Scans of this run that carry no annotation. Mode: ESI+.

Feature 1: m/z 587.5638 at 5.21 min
above 50% of base peak: 198.863 216.181 241.030 282.001 284.292 294.804 300.024 303.226 306.216 355.095 413.288 445.248 558.003 585.390 585.473. 20-50%: 256.818 443.702 524.846.

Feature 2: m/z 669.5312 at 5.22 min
above 50% of base peak: 669.530. 20-50%: 339.224 340.225 507.415 508.405 666.640. 5-20%: 184.887 281.105 311.290 356.359 365.778 437.192 490.994 582.200 604.986 645.596 646.592 653.472.

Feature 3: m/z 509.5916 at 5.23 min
above 50% of base peak: 509.586. 20-50%: 448.229. 5-20%: 137.142 171.104 212.949 213.008 242.846 282.973 288.841 388.190 405.944 444.851 447.167 448.128 449.352 451.336 506.122 507.139.

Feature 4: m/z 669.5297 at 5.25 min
above 50% of base peak: 669.527. 5-20%: 139.008 179.005 182.052 184.889 232.076 256.875 264.883 311.304 339.226 420.352 492.596 505.091 507.401 508.417 508.457 643.586 651.499.

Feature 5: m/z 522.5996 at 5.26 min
above 50% of base peak: 522.599. 5-20%: 77.004 128.952 139.006 218.851 225.201 360.771 387.202 401.973 435.283 439.320 443.729 457.685 467.723 482.368 485.200 509.402 520.377.

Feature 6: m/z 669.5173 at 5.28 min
above 50% of base peak: 669.521. 20-50%: 507.419. 5-20%: 311.297 339.227 508.420 583.405. below 5%: 158.970 459.707 577.313 601.483 622.034 632.832 633.342 643.579 644.585 667.406 667.563 667.659.

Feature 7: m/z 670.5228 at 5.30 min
above 50% of base peak: 339.227 507.416 670.526. 20-50%: 344.768 508.424. 5-20%: 80.948 179.000 264.972 321.902 340.257 365.140 366.866 371.189 403.786 567.383 651.521 653.494 654.505.

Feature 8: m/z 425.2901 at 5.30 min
above 50% of base peak: 425.293. 5-20%: 107.968 223.981 238.933 253.007 294.139 311.143 311.297 355.893 378.065 401.113 423.309. below 5%: 198.863.

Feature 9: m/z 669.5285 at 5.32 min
above 50% of base peak: 669.528. 20-50%: 339.228 507.417 643.591. 5-20%: 295.770 339.671 350.783 391.312 392.303 393.296 466.695 508.416 509.412 625.600 644.612 666.643 667.516 667.633.

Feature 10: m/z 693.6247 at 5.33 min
above 50% of base peak: 675.605 676.610 678.596. 20-50%: 80.947 160.116 240.958 324.742 345.241 445.373 450.085 459.052 514.716 554.871 619.370 632.282 649.872 671.648 690.612.

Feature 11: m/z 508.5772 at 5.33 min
above 50% of base peak: 508.582. 5-20%: 324.146 443.761. below 5%: 89.058 101.003 138.983 192.958 195.132 211.017 243.090 294.992 303.717 323.125 371.890 410.958 445.802 490.254 506.264.

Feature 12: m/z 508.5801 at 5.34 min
above 50% of base peak: 508.583. 5-20%: 80.946 164.931 217.969 301.771 335.286 339.181 448.102 455.343. below 5%: 203.043 233.056 256.302 256.838 279.087 283.261 349.202 377.205 407.357.

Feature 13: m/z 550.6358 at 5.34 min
above 50% of base peak: 550.628. 5-20%: 82.942 107.965 159.049 201.169 262.829 299.106 434.361 548.633. below 5%: 192.147 284.998 431.252 465.788 497.080 535.125 543.744 547.414 549.070.

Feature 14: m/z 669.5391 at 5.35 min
above 50% of base peak: 311.295 507.409 666.627 667.639. 20-50%: 107.965 121.013 153.001 183.103 339.231 340.237 357.216 374.300 391.296 415.236 623.028 643.591 654.503 667.389.

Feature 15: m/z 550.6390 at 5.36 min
above 50% of base peak: 173.026 184.891 242.851 310.833 315.187 317.848 341.869 433.260 458.706 471.043 511.035. 20-50%: 80.949 210.889 298.346 328.237 354.139 424.324 505.724.

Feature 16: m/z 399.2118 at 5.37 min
above 50% of base peak: 399.210. 5-20%: 100.073 166.943 218.863 242.855 319.314 366.773 378.003 379.321 380.291 381.314 397.323. below 5%: 140.068 221.151 228.980 326.154 327.952 397.256.

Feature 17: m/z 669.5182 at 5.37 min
above 50% of base peak: 669.522. 5-20%: 153.005 171.015 179.000 264.857 311.298 339.230 376.747 391.283 455.750 461.216 475.410 507.404 507.443 508.419 556.799 584.424 667.645.

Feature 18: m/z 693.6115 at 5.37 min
above 50% of base peak: 693.617. 5-20%: 271.037 311.315 331.780 333.096 350.328 400.732 437.186 437.875 439.318 484.009 506.597 594.995 612.352 675.603 676.595 678.615 678.999.

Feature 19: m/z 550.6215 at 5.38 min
above 50% of base peak: 138.059 258.818 262.850 278.119 296.259 305.131 318.890 318.963 359.219 378.025 423.089 429.141 502.888 514.832 527.422 547.415. 20-50%: 257.103 438.335.

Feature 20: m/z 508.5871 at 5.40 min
above 50% of base peak: 508.582. 5-20%: 256.269. below 5%: 160.908 379.054 470.171 487.421 491.264.

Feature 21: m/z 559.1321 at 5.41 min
above 50% of base peak: 559.130. below 5%: 175.026 223.061 224.062 225.058 270.000 282.054 285.012 301.060 341.712 356.073 357.065 372.099 374.107 448.170 460.181 484.542 498.404.

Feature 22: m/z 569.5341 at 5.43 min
above 50% of base peak: 569.534. 5-20%: 566.570 567.571. below 5%: 80.948 281.295 299.306 300.311 310.320 311.316 312.328 314.772 327.340 328.343 331.753 332.784 380.198 565.561 567.265.

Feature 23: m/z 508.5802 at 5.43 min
above 50% of base peak: 508.580. 5-20%: 383.936. below 5%: 187.994 206.117 239.960 240.946 242.846 258.826 271.279 282.822 283.972 284.311 337.099 346.779 412.072 450.408 455.357 505.413.

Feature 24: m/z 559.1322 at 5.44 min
above 50% of base peak: 559.134. 20-50%: 374.769. 5-20%: 184.987 207.037 230.105 273.225 283.845 285.013 301.212 373.223 376.010 419.258 487.212 499.751 514.296 551.803 555.333 556.544.

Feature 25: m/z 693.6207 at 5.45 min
above 50% of base peak: 693.619. 5-20%: 113.071 130.099 331.302 332.288 333.009 374.301 434.849 437.083 438.192 501.055 519.259 525.398 535.253 537.535 661.912 675.599 676.623.

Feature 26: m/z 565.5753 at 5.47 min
above 50% of base peak: 282.278 310.314. 20-50%: 281.292 299.304 327.341. 5-20%: 158.104 283.288 309.325 360.219 419.757 524.916 525.912 526.917 534.206 548.069 562.591 563.111 563.165.

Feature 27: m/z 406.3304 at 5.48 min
above 50% of base peak: 406.336. 20-50%: 360.327. 5-20%: 80.948 87.077 229.069 360.302 363.334. below 5%: 137.058 223.886.

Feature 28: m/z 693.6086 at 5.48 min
above 50% of base peak: 693.617. 5-20%: 163.908 226.957 311.293 325.809 331.182 386.887 426.683 439.318 440.289 524.086 611.421 618.475 631.882 675.587 676.598 677.591 678.574.

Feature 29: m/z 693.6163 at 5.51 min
above 50% of base peak: 693.616. 5-20%: 190.978 302.821 326.288 356.126 370.865 606.587 675.607 676.611. below 5%: 234.837 314.036 336.783 549.312 557.957 589.316 632.548 677.609 690.631.

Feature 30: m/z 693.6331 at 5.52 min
above 50% of base peak: 80.949 273.097 392.916 457.365 524.912 675.599 676.602 677.602. 20-50%: 141.093 219.099 311.301 312.295 331.277 414.856 463.232 622.021 633.057 646.306.

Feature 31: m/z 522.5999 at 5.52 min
above 50% of base peak: 522.597. 5-20%: 80.946 284.328 369.767 381.299. below 5%: 124.988 138.908 213.042 246.086 270.311 283.821 397.760 439.307 442.279 465.249 477.818 503.027 509.376.

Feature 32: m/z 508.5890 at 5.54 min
above 50% of base peak: 508.584. below 5%: 202.958 209.118 251.133 257.911 279.132 284.336 299.316 302.903 311.095 311.160 341.311 381.284 382.298 397.187 428.830 451.228 491.255.

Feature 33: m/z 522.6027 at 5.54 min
above 50% of base peak: 522.601. 20-50%: 381.307. 5-20%: 82.945 129.101 162.918 167.922 183.939 239.094 271.131 284.814 301.065 313.285 481.255 495.835 507.409 508.399 519.432 520.577.

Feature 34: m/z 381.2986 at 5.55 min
above 50% of base peak: 381.301. 5-20%: 80.946 123.118 290.947 316.738 338.368 341.125 359.338 363.320 367.295 373.289. below 5%: 179.974 225.864 256.818 322.244 345.240 378.114 379.326.

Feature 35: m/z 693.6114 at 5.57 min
above 50% of base peak: 693.613. 5-20%: 311.294 312.300 675.626 676.597 677.602 691.477. below 5%: 247.050 326.775 395.243 486.201 488.696 551.341 555.091 563.342 571.204 636.397 690.448.

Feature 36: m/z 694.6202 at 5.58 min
above 50% of base peak: 694.613. 20-50%: 381.301. 5-20%: 291.872 297.089 311.301 312.299 393.295 437.199 439.316 450.763 514.492 538.692 582.746 675.604 676.616 677.576 677.605 678.591.

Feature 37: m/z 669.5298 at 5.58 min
above 50% of base peak: 669.521. 20-50%: 339.233 507.418. 5-20%: 171.017 311.291 340.228 373.301 391.310 393.302 508.418 509.398 583.411 644.583 645.572 653.488 653.531 666.638 667.659.

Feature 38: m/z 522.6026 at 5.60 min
above 50% of base peak: 522.598. 5-20%: 381.302 507.414. below 5%: 80.946 108.091 186.031 214.964 270.316 296.332 381.263 395.429 422.720 440.754 460.381 479.178 480.958 481.186 519.430.

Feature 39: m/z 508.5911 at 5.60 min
above 50% of base peak: 257.303 284.336 362.760 381.301 403.714 471.263 496.569 505.336. 20-50%: 113.939 184.894 206.942 256.297 258.311 283.257 323.024 353.681 364.853 367.242.

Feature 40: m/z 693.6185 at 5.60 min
above 50% of base peak: 693.611. 5-20%: 211.080 288.951 312.297 439.324 675.603 676.613. below 5%: 145.014 367.176 438.812 440.315 489.784 520.134 538.230 605.043 651.077 677.645 691.488.

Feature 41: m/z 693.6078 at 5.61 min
above 50% of base peak: 693.615. 20-50%: 675.604. 5-20%: 140.070 311.297 327.811 486.763 645.636 676.606 677.587. below 5%: 111.086 319.064 335.254 337.145 348.182 438.216 519.256 622.034 676.560.

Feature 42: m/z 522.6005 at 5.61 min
above 50% of base peak: 522.596. 5-20%: 188.962 272.973 274.865 278.230 322.987 331.185 341.270 350.818 351.996 407.214 464.224 507.290 507.412 517.322. below 5%: 170.051 281.036 381.343.

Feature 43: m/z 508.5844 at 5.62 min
above 50% of base peak: 508.583. below 5%: 134.020 148.978 198.863 221.104 223.965 256.268 258.820 282.838 284.818 286.027 400.003 428.985 431.669 440.706 442.942 505.268 506.346.

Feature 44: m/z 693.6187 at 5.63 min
above 50% of base peak: 693.615. 20-50%: 675.599 676.596. 5-20%: 123.039 193.085 221.011 256.825 310.179 310.826 383.258 437.287 524.914 537.390 549.496 592.694 658.740 677.583 691.431.

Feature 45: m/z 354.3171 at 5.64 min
above 50% of base peak: 331.306. 20-50%: 113.078 313.295 332.307 354.319. 5-20%: 77.005 79.002 95.006 135.084 140.156 147.085 163.115 184.885 295.286 314.255 314.300 349.313 351.325.

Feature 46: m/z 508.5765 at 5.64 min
above 50% of base peak: 82.950 225.183 256.265. 20-50%: 80.053 256.294 260.863 284.330 284.818 309.324 312.103 325.945 385.279 423.188 461.773 465.359 479.652 491.792 492.106.

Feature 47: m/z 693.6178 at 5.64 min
above 50% of base peak: 693.615. 5-20%: 524.902 525.415 675.599 676.601 677.584 678.599. below 5%: 138.093 175.130 283.267 424.872 495.888 515.411 525.906 595.614 633.145 690.596 691.420.

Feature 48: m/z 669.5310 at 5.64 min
above 50% of base peak: 669.528. 5-20%: 311.295 339.228 340.770 507.413 508.409 583.410 666.644. below 5%: 111.008 184.895 194.995 198.871 229.997 339.341 341.221 557.603 632.573 650.985.

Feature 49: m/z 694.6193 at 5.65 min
above 50% of base peak: 694.615. 20-50%: 525.910 675.605. 5-20%: 206.887 247.919 309.205 311.299 366.155 385.066 435.728 456.787 509.101 572.030 592.375 673.600 676.615 677.575 692.492.

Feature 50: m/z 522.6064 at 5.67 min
above 50% of base peak: 507.416 509.418. 20-50%: 169.048 213.117 221.009 237.112 253.128 279.117 302.811 311.286 316.758 323.236 331.313 434.792 499.795 502.961 510.408 520.604.

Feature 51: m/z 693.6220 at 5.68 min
above 50% of base peak: 693.615. 20-50%: 675.595. 5-20%: 209.084 254.988 264.883 307.890 311.301 395.802 413.280 439.318 491.316 549.484 650.857 651.476 676.618 677.603 691.501 691.738.

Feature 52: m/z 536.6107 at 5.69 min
above 50% of base peak: 536.614. below 5%: 247.067 281.306 282.279 282.296 283.259 284.332 302.803 359.895 371.091 381.331 433.663 436.414 468.354 487.805 522.902 524.115 534.596.

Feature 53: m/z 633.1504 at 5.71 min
above 50% of base peak: 633.151. 5-20%: 357.071. below 5%: 208.026 225.070 226.117 268.992 287.007 301.059 302.056 326.728 355.070 356.067 371.097 373.097 429.093 479.224 630.394 631.595.

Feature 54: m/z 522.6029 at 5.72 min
above 50% of base peak: 522.597. 5-20%: 191.071 345.156 509.414. below 5%: 187.033 190.902 207.110 253.146 262.027 268.823 271.128 366.775 385.770 389.240 443.053 479.016 479.746 507.419.

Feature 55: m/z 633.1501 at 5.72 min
above 50% of base peak: 633.150. 5-20%: 373.101. below 5%: 167.056 207.033 208.034 209.031 223.065 225.065 300.066 301.057 355.075 357.066 360.024 371.108 372.100 374.100 375.089 447.127.

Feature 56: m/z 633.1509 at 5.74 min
above 50% of base peak: 633.151. 5-20%: 373.101. below 5%: 187.971 223.066 225.065 299.090 300.047 301.067 355.068 356.074 371.104 372.106 375.082 376.098 430.090 432.086 446.126 631.456.

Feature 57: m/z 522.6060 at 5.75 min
above 50% of base peak: 165.924 185.018 190.907 236.853 243.972 256.261 270.322 273.941 323.943 349.261 379.177 419.337 441.376 455.192 476.790 496.829 510.311 519.387.

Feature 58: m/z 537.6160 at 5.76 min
above 50% of base peak: 537.619. 5-20%: 284.333 534.597 535.364. below 5%: 124.086 198.875 281.305 285.335 299.306 311.292 344.152 345.033 347.951 393.439 441.652 469.246 493.939 535.597.

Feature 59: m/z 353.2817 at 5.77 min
above 50% of base peak: 331.305. 20-50%: 77.005 295.283 313.293. 5-20%: 83.085 89.042 109.103 129.075 131.090 218.875 231.217 242.054 287.263 322.104 332.305 350.953 351.116 351.287.

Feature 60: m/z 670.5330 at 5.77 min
above 50% of base peak: 670.529. 20-50%: 507.416 508.421. 5-20%: 179.006 339.233 340.230 508.390 509.409 583.409 638.483 652.523. below 5%: 312.303 360.024 368.828 415.236 558.112 570.138 667.631.

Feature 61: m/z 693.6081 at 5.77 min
above 50% of base peak: 693.617. 5-20%: 331.301 439.320 675.604 676.295 676.614. below 5%: 138.906 180.106 206.894 259.147 441.304 489.035 502.077 507.283 549.484 580.012 618.340 677.601.

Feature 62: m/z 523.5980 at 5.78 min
above 50% of base peak: 523.601. 5-20%: 190.898 272.318 293.129 295.118 299.826 385.171 412.942 445.210. below 5%: 89.023 136.046 252.980 331.310 354.992 487.381 507.288 508.245 508.356.

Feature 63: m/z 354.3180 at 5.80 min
above 50% of base peak: 313.294 331.306 354.323. 20-50%: 332.306. 5-20%: 75.024 77.001 95.017 99.116 103.059 111.122 129.072 149.070 178.885 331.260 331.673 333.300 333.321 349.318.

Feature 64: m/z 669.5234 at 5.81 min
above 50% of base peak: 669.526. 5-20%: 178.999 311.298 339.231 416.228 507.418 508.421 509.429 666.648 667.638. below 5%: 137.008 340.228 341.177 391.304 509.390 651.507 653.490 667.598.

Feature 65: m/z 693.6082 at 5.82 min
above 50% of base peak: 693.613. 5-20%: 525.403 675.604 676.596. below 5%: 209.012 214.019 303.155 305.214 311.299 404.772 439.311 549.498 550.499 646.751 677.589 678.517 678.585 679.054.

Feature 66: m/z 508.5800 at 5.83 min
above 50% of base peak: 508.580. below 5%: 185.892 223.888 253.141 254.290 256.264 256.303 284.329 287.906 297.094 321.936 362.175 381.935 403.067 417.773 430.692 461.376 504.469.

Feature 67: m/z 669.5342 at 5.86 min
above 50% of base peak: 669.524. 20-50%: 507.415. 5-20%: 229.006 311.300 312.299 339.230 341.226 355.084 508.422 666.646 667.643. below 5%: 82.943 179.000 340.228 357.208 520.377 653.488 665.550.

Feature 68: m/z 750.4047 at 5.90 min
above 50% of base peak: 709.384. 20-50%: 710.387 711.394 712.379. 5-20%: 119.086 241.147 255.994 299.186 306.021 315.051 358.776 413.263 413.717 422.280 461.877 583.833 680.422 683.676.

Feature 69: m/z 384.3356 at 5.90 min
above 50% of base peak: 158.963 229.928 382.325. 20-50%: 127.094 132.964 135.970 215.052 246.121 316.919 327.848 338.343 368.313 381.344. 5-20%: 297.172.

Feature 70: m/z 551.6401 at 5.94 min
above 50% of base peak: 93.070 140.906 156.042 184.886 208.886 213.128 221.166 235.116 235.976 284.335 298.356 345.292 347.791 359.803 435.780 488.670 514.777 546.028.

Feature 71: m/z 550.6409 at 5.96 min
above 50% of base peak: 249.958 298.348. 20-50%: 210.992 253.844 268.992 297.313 306.983 338.896 360.913 365.835 439.817 485.655 490.372 510.989 546.960 547.301 548.545 548.619.

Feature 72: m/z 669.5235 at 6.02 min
above 50% of base peak: 669.523. 20-50%: 507.416. 5-20%: 165.923 170.090 179.000 210.991 291.061 309.906 311.290 339.232 341.225 429.083 508.412 511.708 666.638 667.521 667.597. below 5%: 190.905.

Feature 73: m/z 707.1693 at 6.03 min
above 50% of base peak: 707.169. below 5%: 205.093 223.066 267.000 297.080 299.061 355.069 357.067 371.103 372.102 373.098 379.320 430.079 431.081 447.112 644.013 666.003 685.257.

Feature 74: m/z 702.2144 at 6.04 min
above 50% of base peak: 355.074 359.029 371.102 430.094. 20-50%: 223.064 281.051 285.014 299.061 300.065 341.015 357.070 372.106 429.088 445.118 446.116. 5-20%: 225.042 267.002 297.081.

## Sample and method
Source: Homo sapiens
Mass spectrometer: maXis
Run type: standard
Title: DrugMetabolism
Keywords: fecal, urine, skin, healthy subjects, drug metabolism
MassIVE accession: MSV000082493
